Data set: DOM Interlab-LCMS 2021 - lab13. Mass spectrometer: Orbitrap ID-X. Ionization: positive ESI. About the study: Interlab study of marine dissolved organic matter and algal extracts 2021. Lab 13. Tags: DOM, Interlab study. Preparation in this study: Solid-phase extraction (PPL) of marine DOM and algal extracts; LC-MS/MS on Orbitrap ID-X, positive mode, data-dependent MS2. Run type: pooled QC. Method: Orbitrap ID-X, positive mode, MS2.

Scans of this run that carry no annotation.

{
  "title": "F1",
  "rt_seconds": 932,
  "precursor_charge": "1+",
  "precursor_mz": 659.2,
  "mass": [81.3, 87.1, 89.1, 91.0, 92.8, 121.5, 121.5, 130.2, 133.2, 162.7, 167.1, 173.5, 177.3, 178.0, 459.7, 460.7, 603.6, 603.8, 659.2],
  "I": [6, 11, 88, 6, 5, 6, 6, 13, 100, 6, 6, 25, 24, 5, 92, 18, 6, 6, 52]
}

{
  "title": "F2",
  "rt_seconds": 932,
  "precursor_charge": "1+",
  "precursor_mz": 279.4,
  "mass": [59.1, 101.6, 132.3, 146.8, 146.9, 149.4, 149.7, 152.5, 173.5, 186.4, 187.1, 201.2, 202.3, 216.5, 219.3, 260.4, 279.3, 279.4, 279.5],
  "I": [1, 1, 1, 1, 1, 1, 1, 2, 2, 1, 2, 16, 1, 1, 39, 1, 2, 100, 3]
}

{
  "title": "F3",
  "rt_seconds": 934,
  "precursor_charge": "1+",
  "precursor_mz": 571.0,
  "mass": [87.1, 89.1, 90.2, 130.2, 133.2, 134.2, 173.5, 177.3, 183.4, 215.8, 221.4, 265.3, 282.6, 283.5, 283.6, 287.0, 322.4, 327.5, 341.3, 349.8, 371.6, 372.6, 432.0, 452.4, 508.9, 540.1, 554.0, 571.0],
  "I": [5, 100, 5, 10, 94, 5, 21, 23, 3, 3, 3, 3, 3, 6, 6, 3, 3, 4, 3, 3, 96, 29, 3, 3, 3, 10, 5, 35]
}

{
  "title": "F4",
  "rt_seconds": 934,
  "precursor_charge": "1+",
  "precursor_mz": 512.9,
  "mass": [73.7, 82.9, 82.9, 87.6, 89.1, 92.2, 105.6, 130.2, 133.2, 134.2, 173.5, 173.5, 177.3, 178.4, 256.9, 283.5, 283.5, 327.5, 328.5, 332.3, 355.3, 495.9, 496.9, 512.9],
  "I": [3, 2, 3, 2, 76, 2, 3, 4, 68, 5, 8, 12, 21, 2, 3, 10, 19, 100, 21, 3, 3, 8, 3, 14]
}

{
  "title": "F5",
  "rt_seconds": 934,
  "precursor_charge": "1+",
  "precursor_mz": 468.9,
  "mass": [71.2, 78.4, 89.1, 90.2, 133.2, 134.2, 146.8, 164.2, 173.5, 177.3, 178.3, 195.3, 221.4, 239.4, 283.5, 284.5, 451.8, 452.8, 468.9],
  "I": [3, 2, 62, 4, 54, 2, 2, 2, 3, 15, 3, 5, 2, 11, 100, 13, 11, 3, 4]
}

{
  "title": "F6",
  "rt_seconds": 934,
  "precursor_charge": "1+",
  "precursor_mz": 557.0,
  "mass": [87.1, 89.1, 94.3, 101.1, 130.2, 133.2, 134.2, 151.5, 173.5, 173.5, 177.3, 178.3, 238.8, 265.1, 283.5, 296.5, 327.5, 360.9, 371.6, 372.6, 448.8, 540.0, 541.0, 557.0],
  "I": [4, 100, 4, 4, 10, 84, 7, 4, 16, 4, 28, 4, 4, 4, 9, 5, 9, 4, 88, 18, 4, 9, 5, 32]
}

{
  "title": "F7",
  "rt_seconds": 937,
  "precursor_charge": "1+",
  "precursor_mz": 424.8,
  "mass": [71.2, 89.1, 130.2, 133.2, 151.2, 173.5, 177.3, 195.3, 239.4, 240.4, 299.0, 407.7, 408.7, 424.6],
  "I": [2, 46, 3, 41, 3, 8, 6, 8, 100, 6, 2, 8, 2, 6]
}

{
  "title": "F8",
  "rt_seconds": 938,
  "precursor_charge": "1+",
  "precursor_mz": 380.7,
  "mass": [81.5, 81.6, 89.1, 90.2, 96.3, 103.3, 107.3, 133.2, 135.4, 146.8, 146.8, 146.9, 146.9, 147.2, 151.2, 153.5, 173.5, 177.3, 195.3, 196.3, 363.7],
  "I": [4, 4, 64, 4, 4, 4, 4, 33, 4, 5, 6, 6, 4, 4, 5, 4, 10, 6, 100, 8, 13]
}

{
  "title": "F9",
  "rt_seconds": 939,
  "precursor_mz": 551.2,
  "mass": [98.6, 110.0, 111.4, 153.2, 173.5, 188.5, 219.5, 228.7, 267.5, 281.6, 282.6, 286.2, 287.1, 295.6, 296.6, 299.6, 310.6, 313.6, 373.4, 419.9, 518.5, 543.0, 551.2],
  "I": [2, 2, 2, 3, 22, 2, 2, 2, 2, 5, 30, 3, 3, 24, 28, 7, 3, 16, 3, 3, 3, 3, 100]
}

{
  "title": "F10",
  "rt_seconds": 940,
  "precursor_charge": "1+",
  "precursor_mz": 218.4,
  "mass": [57.1, 57.6, 57.8, 68.5, 70.1, 70.7, 71.2, 85.9, 88.2, 91.8, 102.2, 106.2, 113.9, 117.0, 173.5, 190.9, 200.4, 218.4],
  "I": [5, 2, 2, 2, 9, 2, 2, 2, 14, 1, 3, 7, 2, 2, 12, 2, 6, 100]
}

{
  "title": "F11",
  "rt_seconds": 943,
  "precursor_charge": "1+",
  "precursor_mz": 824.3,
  "mass": [99.0, 109.9, 110.2, 110.6, 114.1, 115.2, 117.2, 136.5, 146.8, 148.6, 150.3, 173.5, 173.5, 173.5, 173.5, 173.6, 311.6, 320.9, 380.8, 487.6, 536.0, 599.9, 600.9, 712.1, 713.1, 786.1, 824.3, 824.4],
  "I": [3, 3, 3, 3, 4, 4, 4, 3, 5, 4, 4, 4, 8, 8, 7, 7, 6, 5, 5, 8, 5, 13, 7, 29, 16, 7, 100, 6]
}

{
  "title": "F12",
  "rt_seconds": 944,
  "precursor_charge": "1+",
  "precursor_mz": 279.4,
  "mass": [59.9, 63.6, 71.0, 76.4, 86.0, 107.3, 127.5, 130.9, 173.5, 175.3, 201.2, 219.3, 220.3, 257.7, 267.5, 279.4, 279.5],
  "I": [1, 1, 1, 1, 1, 1, 1, 1, 13, 1, 3, 38, 2, 1, 1, 100, 2]
}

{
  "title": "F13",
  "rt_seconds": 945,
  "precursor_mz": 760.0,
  "mass": [91.1, 117.2, 149.2, 167.2, 173.5, 173.5, 221.3, 225.3, 233.4, 239.3, 240.3, 281.3, 299.4, 300.4, 345.3, 355.4, 356.4, 359.4, 360.4, 415.4, 429.5, 430.5, 431.5, 503.6, 504.6, 505.6, 760.0, 760.4],
  "I": [13, 14, 32, 26, 34, 37, 22, 24, 13, 19, 11, 34, 100, 42, 18, 19, 12, 40, 22, 20, 17, 24, 11, 18, 25, 29, 22, 18]
}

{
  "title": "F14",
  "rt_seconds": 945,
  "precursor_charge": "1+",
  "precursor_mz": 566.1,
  "mass": [173.5, 281.6, 282.6, 283.6, 299.6, 300.6, 309.6, 310.6, 311.6, 327.7, 328.7, 566.1],
  "I": [5, 28, 100, 23, 31, 6, 31, 98, 24, 28, 7, 48]
}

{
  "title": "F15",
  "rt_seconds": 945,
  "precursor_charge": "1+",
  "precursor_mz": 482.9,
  "mass": [89.1, 90.2, 130.2, 133.2, 134.2, 173.5, 177.3, 195.3, 239.4, 283.5, 284.5, 441.7, 442.7, 465.8, 482.9],
  "I": [58, 2, 3, 43, 2, 5, 18, 5, 4, 100, 16, 13, 8, 6, 6]
}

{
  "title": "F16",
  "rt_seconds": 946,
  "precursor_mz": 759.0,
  "mass": [114.2, 167.2, 173.5, 173.5, 175.3, 190.3, 225.3, 239.3, 285.3, 299.4, 300.4, 322.4, 343.3, 345.3, 355.4, 356.4, 359.4, 360.4, 368.4, 382.4, 415.4, 416.5, 429.5, 430.5, 503.6, 504.6, 759.0, 759.3],
  "I": [15, 20, 6, 11, 6, 21, 19, 30, 9, 100, 24, 16, 5, 6, 20, 7, 45, 13, 10, 6, 17, 5, 15, 10, 21, 13, 14, 6]
}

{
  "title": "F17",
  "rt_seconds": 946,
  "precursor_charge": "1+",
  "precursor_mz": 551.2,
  "mass": [77.7, 109.7, 128.1, 128.1, 137.8, 142.4, 143.6, 146.8, 146.8, 146.9, 163.4, 173.5, 173.9, 281.6, 282.6, 295.6, 295.6, 296.6, 299.6, 313.6, 444.7, 551.0, 551.2],
  "I": [1, 1, 1, 1, 1, 1, 1, 1, 2, 2, 1, 2, 1, 3, 9, 2, 10, 8, 2, 7, 1, 1, 100]
}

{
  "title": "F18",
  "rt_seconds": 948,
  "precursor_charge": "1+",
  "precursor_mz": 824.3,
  "mass": [89.0, 91.6, 91.6, 91.7, 91.7, 163.2, 171.4, 173.5, 191.4, 256.1, 308.4, 325.4, 405.7, 420.6, 437.7, 441.2, 482.6, 487.6, 488.6, 569.1, 599.9, 600.9, 650.2, 712.1, 713.1, 773.7, 824.3],
  "I": [1, 2, 2, 2, 2, 1, 1, 10, 1, 1, 2, 1, 1, 1, 3, 2, 1, 7, 1, 1, 10, 7, 1, 19, 18, 1, 100]
}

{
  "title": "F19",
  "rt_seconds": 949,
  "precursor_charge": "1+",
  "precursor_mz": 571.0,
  "mass": [87.1, 89.1, 90.2, 129.1, 130.2, 133.2, 134.2, 173.5, 173.5, 177.3, 178.3, 193.7, 221.4, 283.5, 327.5, 371.6, 372.6, 461.5, 540.1, 554.0, 571.0],
  "I": [4, 87, 5, 2, 6, 77, 8, 8, 11, 23, 5, 3, 5, 8, 7, 100, 19, 3, 5, 4, 23]
}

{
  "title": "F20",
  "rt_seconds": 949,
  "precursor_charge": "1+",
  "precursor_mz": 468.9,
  "mass": [85.2, 87.1, 89.1, 90.2, 99.3, 133.2, 134.2, 146.8, 146.9, 173.5, 177.3, 195.3, 239.4, 283.5, 284.5, 451.8, 452.8, 468.9],
  "I": [3, 2, 70, 2, 2, 48, 3, 2, 2, 4, 12, 5, 12, 100, 12, 9, 3, 4]
}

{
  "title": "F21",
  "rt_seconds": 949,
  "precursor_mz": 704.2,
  "mass": [89.1, 97.2, 131.1, 133.2, 145.0, 173.5, 177.3, 220.2, 228.6, 397.6, 439.6, 477.1, 495.8, 551.9, 608.0, 661.0, 664.1, 704.3],
  "I": [9, 5, 5, 13, 5, 39, 6, 5, 7, 6, 8, 6, 22, 15, 12, 6, 13, 100]
}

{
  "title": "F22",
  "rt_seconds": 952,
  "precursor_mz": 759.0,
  "mass": [91.1, 114.2, 149.2, 167.2, 173.5, 190.3, 225.3, 239.3, 240.3, 285.3, 299.4, 300.4, 322.4, 343.3, 345.3, 355.4, 356.4, 359.4, 360.4, 368.4, 382.4, 415.4, 416.4, 429.5, 430.5, 503.6, 504.6, 759.0],
  "I": [6, 11, 5, 21, 11, 15, 18, 31, 7, 7, 100, 21, 13, 5, 6, 25, 8, 41, 14, 10, 5, 23, 5, 29, 8, 31, 15, 13]
}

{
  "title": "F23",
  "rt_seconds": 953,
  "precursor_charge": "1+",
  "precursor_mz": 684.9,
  "mass": [91.1, 114.2, 149.2, 167.2, 173.5, 173.5, 173.5, 173.6, 221.3, 225.3, 239.3, 281.3, 285.3, 299.4, 339.6, 341.4, 342.4, 355.4, 356.4, 359.4, 360.4, 419.4, 425.7, 429.5, 430.5, 495.9, 538.0, 684.9],
  "I": [29, 15, 21, 19, 7, 8, 9, 8, 25, 38, 29, 9, 30, 24, 14, 26, 8, 47, 21, 98, 34, 13, 6, 100, 47, 7, 10, 31]
}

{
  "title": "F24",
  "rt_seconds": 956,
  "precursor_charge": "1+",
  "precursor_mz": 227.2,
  "mass": [53.1, 70.7, 74.1, 87.7, 90.8, 91.1, 94.7, 95.2, 118.1, 140.1, 141.1, 142.1, 142.1, 159.1, 173.5, 185.2, 186.4, 209.4, 227.4],
  "I": [2, 2, 2, 3, 2, 100, 2, 2, 4, 8, 11, 3, 3, 5, 4, 6, 4, 10, 3]
}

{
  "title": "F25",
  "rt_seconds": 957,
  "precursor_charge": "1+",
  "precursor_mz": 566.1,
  "mass": [173.5, 281.6, 282.6, 283.6, 299.6, 300.6, 309.6, 310.6, 311.6, 327.7, 328.7, 548.1, 566.1],
  "I": [5, 30, 100, 19, 31, 7, 32, 89, 23, 27, 8, 2, 66]
}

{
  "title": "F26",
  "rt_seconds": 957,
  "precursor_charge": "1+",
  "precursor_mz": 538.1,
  "mass": [173.5, 173.5, 281.6, 282.6, 282.6, 283.6, 284.6, 299.6, 300.6, 301.6],
  "I": [3, 3, 29, 85, 37, 100, 11, 31, 37, 4]
}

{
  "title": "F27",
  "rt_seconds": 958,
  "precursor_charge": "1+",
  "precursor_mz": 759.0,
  "mass": [91.1, 114.2, 149.2, 167.2, 173.5, 190.3, 221.3, 225.3, 239.3, 281.3, 282.3, 285.3, 299.4, 300.4, 341.4, 345.3, 346.3, 355.4, 356.4, 359.4, 360.4, 415.4, 416.5, 429.5, 430.5, 503.6, 504.6, 759.0],
  "I": [5, 5, 26, 20, 13, 6, 18, 25, 28, 30, 8, 12, 100, 21, 10, 16, 4, 31, 8, 40, 16, 29, 7, 34, 14, 38, 24, 21]
}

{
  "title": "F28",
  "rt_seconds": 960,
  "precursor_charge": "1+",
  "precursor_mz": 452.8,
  "mass": [87.1, 89.1, 130.2, 133.2, 134.2, 145.3, 151.2, 155.2, 163.3, 173.5, 177.3, 195.3, 239.4, 240.4, 317.5, 435.8],
  "I": [2, 60, 2, 48, 3, 2, 2, 5, 5, 7, 10, 5, 100, 8, 6, 5]
}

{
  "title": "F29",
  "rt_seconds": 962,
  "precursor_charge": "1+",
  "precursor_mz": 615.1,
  "mass": [76.5, 76.7, 78.9, 89.1, 89.4, 91.1, 91.4, 130.2, 133.2, 134.2, 161.3, 173.5, 177.3, 212.8, 217.1, 221.4, 225.6, 227.2, 244.0, 269.2, 371.6, 415.7, 416.7, 598.1, 615.1],
  "I": [4, 4, 4, 98, 4, 4, 5, 7, 90, 6, 5, 33, 25, 4, 11, 7, 4, 6, 4, 4, 5, 100, 20, 4, 47]
}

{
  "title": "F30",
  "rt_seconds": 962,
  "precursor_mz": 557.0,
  "mass": [81.0, 85.2, 87.1, 89.1, 90.2, 91.1, 93.2, 101.2, 131.2, 133.2, 159.1, 173.5, 173.5, 177.3, 182.1, 189.6, 217.1, 227.2, 234.0, 259.4, 327.5, 353.2, 371.6, 372.6, 494.1, 540.0, 541.0, 557.0],
  "I": [10, 6, 4, 100, 5, 17, 4, 3, 5, 74, 18, 5, 20, 28, 3, 4, 27, 42, 3, 4, 10, 9, 92, 24, 3, 5, 5, 30]
}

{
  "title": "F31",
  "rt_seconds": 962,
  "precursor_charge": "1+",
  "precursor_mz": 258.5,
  "mass": [57.1, 58.1, 62.1, 81.0, 91.1, 95.5, 118.9, 123.9, 146.8, 146.9, 146.9, 167.7, 173.5, 240.5, 258.5],
  "I": [4, 54, 7, 33, 6, 3, 3, 3, 3, 6, 3, 3, 6, 4, 100]
}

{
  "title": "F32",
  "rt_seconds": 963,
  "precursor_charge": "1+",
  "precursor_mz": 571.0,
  "mass": [87.1, 89.1, 90.2, 130.2, 133.2, 134.2, 159.0, 173.5, 173.5, 177.3, 221.4, 239.4, 265.1, 283.5, 304.6, 323.0, 327.5, 364.7, 371.6, 372.6, 428.7, 462.8, 554.0, 571.0],
  "I": [7, 96, 4, 6, 83, 5, 3, 11, 11, 28, 5, 4, 3, 8, 3, 3, 5, 3, 100, 23, 3, 3, 3, 26]
}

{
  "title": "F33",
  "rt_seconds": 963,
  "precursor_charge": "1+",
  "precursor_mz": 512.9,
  "mass": [73.1, 87.1, 89.1, 90.2, 114.9, 130.2, 133.2, 134.2, 152.2, 161.0, 173.5, 177.3, 195.3, 212.1, 221.4, 239.4, 283.5, 327.5, 327.5, 328.5, 344.0, 471.7, 495.9, 496.9, 507.5, 512.9],
  "I": [3, 4, 97, 4, 3, 3, 93, 7, 3, 3, 9, 23, 3, 3, 4, 8, 17, 100, 5, 20, 3, 3, 7, 5, 3, 14]
}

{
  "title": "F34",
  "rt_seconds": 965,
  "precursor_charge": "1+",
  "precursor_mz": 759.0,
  "mass": [91.1, 114.2, 149.2, 167.2, 173.5, 173.6, 221.3, 225.3, 239.3, 281.3, 282.3, 285.3, 299.4, 300.4, 322.4, 341.4, 345.3, 355.4, 356.4, 359.4, 360.4, 415.4, 416.4, 429.5, 430.5, 503.6, 504.6, 759.0],
  "I": [8, 6, 23, 15, 11, 4, 20, 22, 21, 28, 6, 11, 100, 20, 6, 11, 14, 28, 4, 43, 13, 22, 8, 26, 13, 31, 17, 16]
}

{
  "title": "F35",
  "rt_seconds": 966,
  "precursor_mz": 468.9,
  "mass": [85.2, 87.1, 89.1, 90.2, 128.2, 130.2, 133.2, 173.5, 177.3, 195.3, 239.4, 283.5, 284.5, 451.8, 452.8, 468.9],
  "I": [3, 3, 65, 3, 2, 7, 53, 10, 17, 5, 13, 100, 10, 10, 2, 4]
}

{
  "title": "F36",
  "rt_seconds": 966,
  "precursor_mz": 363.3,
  "mass": [74.7, 89.1, 89.7, 89.9, 91.1, 103.0, 119.7, 133.2, 146.9, 151.2, 159.1, 173.5, 173.5, 195.3, 197.2, 197.7, 227.2, 312.7, 349.4],
  "I": [3, 15, 2, 2, 100, 2, 2, 7, 3, 3, 48, 2, 8, 9, 2, 2, 21, 2, 3]
}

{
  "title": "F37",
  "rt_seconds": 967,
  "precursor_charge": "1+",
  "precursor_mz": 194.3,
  "mass": [58.1, 62.2, 64.6, 76.3, 81.6, 92.2, 101.7, 107.2, 123.0, 135.2, 135.2, 147.0, 149.2, 173.5, 176.2, 194.3, 194.4],
  "I": [26, 3, 3, 3, 3, 2, 3, 14, 3, 89, 5, 3, 4, 9, 14, 100, 6]
}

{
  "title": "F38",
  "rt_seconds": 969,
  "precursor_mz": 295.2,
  "mass": [58.4, 59.3, 60.1, 61.1, 65.0, 65.2, 67.1, 68.7, 73.7, 80.8, 83.2, 91.1, 131.9, 144.2, 159.1, 173.5, 180.7, 200.2, 213.8],
  "I": [3, 3, 3, 3, 5, 3, 3, 3, 3, 4, 3, 100, 3, 3, 30, 25, 4, 4, 3]
}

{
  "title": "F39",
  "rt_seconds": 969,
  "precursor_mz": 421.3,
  "mass": [68.1, 72.2, 79.6, 81.0, 88.6, 88.6, 89.1, 91.1, 108.1, 133.2, 149.1, 152.4, 159.1, 168.8, 173.5, 183.8, 187.9, 191.0, 217.1, 217.8, 227.2, 229.3, 239.4, 248.3, 249.9],
  "I": [4, 3, 4, 90, 4, 4, 6, 87, 7, 5, 5, 3, 51, 4, 25, 3, 3, 3, 100, 3, 72, 3, 7, 4, 4]
}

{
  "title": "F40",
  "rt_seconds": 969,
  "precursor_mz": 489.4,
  "mass": [73.2, 74.9, 81.0, 91.1, 102.7, 115.0, 129.2, 133.2, 146.8, 146.8, 146.9, 151.0, 154.8, 159.1, 173.5, 176.5, 210.4, 217.1, 227.2, 285.2, 295.2, 328.6, 353.2, 441.0, 483.2],
  "I": [4, 4, 52, 66, 5, 4, 4, 4, 4, 6, 6, 4, 4, 52, 6, 4, 5, 100, 87, 6, 7, 11, 7, 5, 5]
}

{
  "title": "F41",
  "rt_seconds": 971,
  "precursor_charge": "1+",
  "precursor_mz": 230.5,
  "mass": [54.0, 54.3, 54.9, 58.1, 59.1, 62.1, 70.8, 99.4, 103.1, 110.6, 114.4, 124.1, 132.3, 147.1, 173.5, 173.5, 183.3, 192.2, 199.7, 225.6],
  "I": [8, 8, 10, 100, 29, 12, 7, 7, 7, 7, 8, 9, 7, 8, 41, 35, 8, 7, 7, 7]
}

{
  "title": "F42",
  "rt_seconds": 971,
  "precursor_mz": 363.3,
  "mass": [89.1, 91.1, 133.2, 151.2, 159.1, 173.5, 195.3, 227.2],
  "I": [7, 100, 3, 3, 48, 7, 8, 20]
}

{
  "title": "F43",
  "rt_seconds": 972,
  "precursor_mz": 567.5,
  "mass": [91.1, 159.1, 173.5, 173.5, 227.2, 228.2, 282.6, 282.6, 283.6, 295.2, 299.6, 300.6, 310.6, 310.6, 311.6, 327.7, 328.7, 363.3, 431.3, 567.1],
  "I": [34, 45, 8, 3, 100, 5, 9, 4, 12, 8, 2, 2, 7, 3, 12, 3, 3, 16, 3, 6]
}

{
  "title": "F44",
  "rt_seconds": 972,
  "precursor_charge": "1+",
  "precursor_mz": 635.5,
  "mass": [91.1, 159.1, 173.5, 227.2, 228.2, 295.2, 363.3, 431.3],
  "I": [26, 43, 10, 100, 4, 7, 23, 9]
}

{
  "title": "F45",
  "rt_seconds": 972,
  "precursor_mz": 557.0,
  "mass": [81.0, 87.1, 89.1, 91.1, 133.2, 134.2, 146.8, 146.9, 159.1, 173.5, 177.3, 195.6, 217.1, 227.2, 269.2, 285.2, 295.2, 309.5, 327.5, 353.2, 363.3, 371.6, 372.6, 405.5, 421.3, 539.9, 541.0, 557.0],
  "I": [35, 7, 100, 43, 81, 7, 5, 5, 47, 7, 30, 4, 92, 94, 4, 7, 6, 4, 10, 42, 4, 100, 23, 4, 10, 5, 7, 25]
}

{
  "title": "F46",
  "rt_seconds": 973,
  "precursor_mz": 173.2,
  "mass": [52.1, 56.7, 71.7, 75.5, 79.8, 86.2, 90.8, 91.1, 92.6, 100.2, 121.9, 128.3, 139.9, 143.8, 173.2, 173.3, 173.5],
  "I": [6, 5, 7, 6, 6, 9, 6, 18, 7, 17, 6, 12, 6, 6, 100, 13, 10]
}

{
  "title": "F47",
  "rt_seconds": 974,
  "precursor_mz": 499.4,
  "mass": [91.1, 159.1, 173.5, 227.2, 228.2, 295.2, 363.3],
  "I": [55, 48, 4, 100, 4, 6, 6]
}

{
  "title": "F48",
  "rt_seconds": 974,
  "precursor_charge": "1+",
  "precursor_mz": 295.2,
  "mass": [59.1, 63.1, 65.0, 66.9, 71.2, 73.1, 75.8, 78.5, 79.0, 91.1, 95.0, 100.6, 103.1, 105.1, 105.2, 106.8, 107.7, 121.9, 127.4, 159.1, 167.4, 173.5, 188.5, 216.4, 227.2, 242.1, 248.0],
  "I": [4, 3, 3, 3, 2, 3, 3, 3, 3, 100, 3, 3, 3, 3, 3, 3, 3, 3, 3, 44, 3, 12, 3, 3, 5, 3, 3]
}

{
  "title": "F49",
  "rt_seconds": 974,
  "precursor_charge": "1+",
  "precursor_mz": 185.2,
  "mass": [51.7, 58.0, 59.0, 59.0, 62.0, 63.0, 68.6, 88.9, 97.5, 99.1, 100.1, 103.1, 109.2, 117.1, 118.1, 121.1, 122.1, 128.0, 132.4, 140.1, 141.1, 144.1, 145.1, 162.1, 165.5, 173.5, 173.5, 185.3],
  "I": [6, 7, 16, 6, 16, 12, 6, 6, 7, 16, 17, 10, 9, 73, 100, 56, 22, 6, 6, 40, 44, 36, 24, 15, 7, 13, 8, 12]
}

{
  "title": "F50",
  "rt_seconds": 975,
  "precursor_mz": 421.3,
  "mass": [69.6, 77.2, 80.5, 81.0, 86.6, 89.1, 91.1, 99.4, 133.2, 135.7, 141.3, 146.0, 159.1, 173.3, 173.5, 173.5, 173.6, 207.5, 213.1, 217.1, 218.8, 220.1, 227.2, 239.4, 262.1, 337.6, 373.1],
  "I": [3, 3, 3, 77, 3, 6, 76, 3, 4, 3, 3, 3, 46, 3, 3, 10, 4, 3, 3, 100, 3, 3, 64, 4, 3, 3, 3]
}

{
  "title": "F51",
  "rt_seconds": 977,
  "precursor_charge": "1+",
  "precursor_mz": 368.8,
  "mass": [63.0, 72.9, 91.1, 101.2, 146.0, 173.5, 173.5, 293.3, 324.6, 327.4, 368.8, 368.8],
  "I": [1, 1, 1, 1, 1, 1, 1, 1, 26, 1, 100, 1]
}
